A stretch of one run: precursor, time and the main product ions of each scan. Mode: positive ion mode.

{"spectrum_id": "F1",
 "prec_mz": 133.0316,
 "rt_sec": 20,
 "x": [69.071, 86.097, 87.100, 91.055, 107.049],
 "intensity": [141, 999, 56, 149, 138]}

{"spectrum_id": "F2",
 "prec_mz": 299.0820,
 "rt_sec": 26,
 "x": [84.082, 101.058, 119.040, 120.080, 123.044, 129.104, 136.062, 137.066, 147.044, 151.075, 165.055, 166.072, 167.033, 167.052],
 "intensity": [42, 44, 42, 91, 82, 61, 999, 56, 45, 150, 97, 384, 54, 46]}

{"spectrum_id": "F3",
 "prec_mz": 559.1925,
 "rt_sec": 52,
 "x": [146.060, 188.071, 189.074, 205.097],
 "intensity": [110, 999, 131, 278]}

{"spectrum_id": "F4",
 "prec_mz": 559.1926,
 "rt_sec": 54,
 "x": [146.060, 188.071, 189.074, 205.097],
 "intensity": [110, 999, 128, 273]}

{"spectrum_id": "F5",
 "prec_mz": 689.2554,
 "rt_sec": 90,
 "x": [144.081, 145.084, 147.044, 217.097, 218.100],
 "intensity": [914, 103, 44, 999, 135]}

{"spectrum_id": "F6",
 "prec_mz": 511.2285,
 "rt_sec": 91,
 "x": [144.081, 145.084, 217.097, 218.100],
 "intensity": [999, 123, 679, 75]}

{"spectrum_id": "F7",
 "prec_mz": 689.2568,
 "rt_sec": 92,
 "x": [144.081, 145.083, 147.044, 217.097, 218.100, 307.085],
 "intensity": [873, 76, 49, 999, 138, 41]}

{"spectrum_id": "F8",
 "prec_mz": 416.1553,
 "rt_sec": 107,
 "x": [208.097, 254.103, 255.105],
 "intensity": [329, 999, 120]}

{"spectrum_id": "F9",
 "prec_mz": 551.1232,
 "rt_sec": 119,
 "x": [145.027, 163.038, 164.042, 231.015, 273.026, 393.049, 405.068, 411.063, 429.068],
 "intensity": [79, 999, 98, 42, 70, 91, 43, 124, 157]}

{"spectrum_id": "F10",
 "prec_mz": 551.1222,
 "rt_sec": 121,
 "x": [135.043, 145.028, 163.038, 164.043, 231.016, 273.029, 387.061, 393.046, 411.058, 429.072],
 "intensity": [86, 105, 999, 102, 52, 54, 47, 47, 169, 175]}

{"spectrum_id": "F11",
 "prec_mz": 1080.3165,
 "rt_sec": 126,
 "x": [163.039, 164.042, 355.102, 356.105, 377.084],
 "intensity": [999, 100, 423, 74, 115]}

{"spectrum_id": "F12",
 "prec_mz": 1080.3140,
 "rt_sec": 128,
 "x": [163.039, 164.042, 355.102, 356.105, 377.084],
 "intensity": [999, 99, 413, 75, 131]}

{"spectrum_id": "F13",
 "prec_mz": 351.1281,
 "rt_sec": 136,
 "x": [83.049, 117.032, 129.101, 135.044, 141.019, 145.028, 157.084, 163.038, 175.097],
 "intensity": [122, 43, 40, 193, 160, 163, 117, 999, 67]}

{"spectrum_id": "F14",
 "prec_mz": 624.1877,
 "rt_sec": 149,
 "x": [177.053, 477.986, 540.003, 622.025],
 "intensity": [252, 43, 107, 999]}

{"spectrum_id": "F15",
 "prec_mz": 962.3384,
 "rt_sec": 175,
 "x": [147.042, 231.099, 275.089, 293.099, 294.102, 492.133, 495.142],
 "intensity": [216, 41, 92, 999, 158, 61, 80]}

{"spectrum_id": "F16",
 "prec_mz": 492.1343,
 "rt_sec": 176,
 "x": [147.042, 148.045, 293.098, 294.102],
 "intensity": [999, 84, 329, 46]}

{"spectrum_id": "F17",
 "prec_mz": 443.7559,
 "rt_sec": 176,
 "x": [84.079, 110.070, 127.085, 129.100, 136.074, 141.100, 145.026, 156.075, 169.095, 177.052, 178.055, 186.121, 269.158, 292.163],
 "intensity": [73, 160, 91, 341, 220, 178, 251, 467, 77, 999, 98, 251, 124, 80]}

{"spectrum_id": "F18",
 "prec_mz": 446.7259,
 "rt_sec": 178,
 "x": [86.095, 136.074, 145.026, 149.059, 177.052, 178.056, 239.148, 253.163, 371.236, 408.710],
 "intensity": [51, 254, 298, 40, 999, 90, 63, 57, 51, 42]}

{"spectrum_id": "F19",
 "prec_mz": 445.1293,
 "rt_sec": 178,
 "x": [86.095, 112.085, 129.101, 136.074, 145.026, 177.052, 178.057, 199.176, 239.146, 251.100, 253.164, 371.236, 435.232],
 "intensity": [78, 42, 92, 298, 270, 999, 96, 58, 63, 42, 67, 64, 49]}

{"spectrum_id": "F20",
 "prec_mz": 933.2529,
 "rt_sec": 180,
 "x": [317.062, 318.065, 479.113, 771.203, 772.206, 933.253],
 "intensity": [999, 167, 129, 151, 63, 71]}

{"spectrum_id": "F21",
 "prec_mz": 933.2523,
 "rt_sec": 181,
 "x": [317.062, 318.065, 479.112, 771.202, 772.205, 933.251],
 "intensity": [999, 175, 130, 151, 67, 72]}

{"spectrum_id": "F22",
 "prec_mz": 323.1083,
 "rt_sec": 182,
 "x": [117.032, 145.026, 146.030, 149.058, 177.052, 178.055],
 "intensity": [188, 849, 56, 184, 999, 90]}

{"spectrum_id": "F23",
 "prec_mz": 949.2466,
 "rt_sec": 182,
 "x": [147.042, 317.062, 318.065, 479.112, 480.116, 787.196, 788.199, 949.246],
 "intensity": [65, 999, 165, 172, 49, 153, 64, 107]}

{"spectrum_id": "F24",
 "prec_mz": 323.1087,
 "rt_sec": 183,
 "x": [117.032, 145.026, 146.029, 149.057, 177.052, 178.056],
 "intensity": [233, 912, 85, 197, 999, 89]}

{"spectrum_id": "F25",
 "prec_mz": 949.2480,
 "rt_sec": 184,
 "x": [147.042, 303.046, 317.062, 318.065, 479.112, 787.196, 788.198, 949.247],
 "intensity": [51, 40, 999, 161, 177, 167, 65, 107]}

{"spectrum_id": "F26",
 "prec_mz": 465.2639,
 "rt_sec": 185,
 "x": [86.095, 110.070, 120.079, 129.100, 147.041, 165.016, 205.116, 233.161, 234.164, 261.155, 317.062, 346.709, 446.731, 447.228],
 "intensity": [408, 165, 999, 192, 270, 182, 123, 970, 141, 323, 491, 227, 319, 141]}

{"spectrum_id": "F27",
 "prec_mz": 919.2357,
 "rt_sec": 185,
 "x": [303.046, 304.049, 465.096, 757.187, 758.190, 919.236],
 "intensity": [999, 150, 154, 145, 59, 86]}

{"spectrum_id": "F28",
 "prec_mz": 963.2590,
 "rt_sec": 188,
 "x": [147.041, 275.087, 293.097, 317.061, 318.064, 331.075, 335.072, 479.111, 771.199, 801.209, 933.250, 963.260],
 "intensity": [306, 59, 176, 999, 129, 70, 96, 192, 166, 73, 156, 42]}

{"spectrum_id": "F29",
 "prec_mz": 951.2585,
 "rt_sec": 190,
 "x": [147.041, 148.045, 167.031, 209.041, 293.096, 294.101, 317.060, 318.063, 331.077, 335.071, 479.110, 771.199],
 "intensity": [999, 88, 80, 95, 337, 65, 313, 53, 92, 223, 45, 56]}

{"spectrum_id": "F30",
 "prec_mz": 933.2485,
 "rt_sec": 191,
 "x": [317.061, 318.064, 479.111, 480.114, 771.200, 772.203, 933.249],
 "intensity": [999, 187, 179, 45, 179, 78, 117]}

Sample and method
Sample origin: Solanum tuberosum
Instrument: maXis
Preparation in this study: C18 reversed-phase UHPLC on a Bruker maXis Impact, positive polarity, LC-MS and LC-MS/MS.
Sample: method: C18 RP-UHPLC, positive mode, maXis Impact
Study: Food potato 2018
Keywords: Food, potato
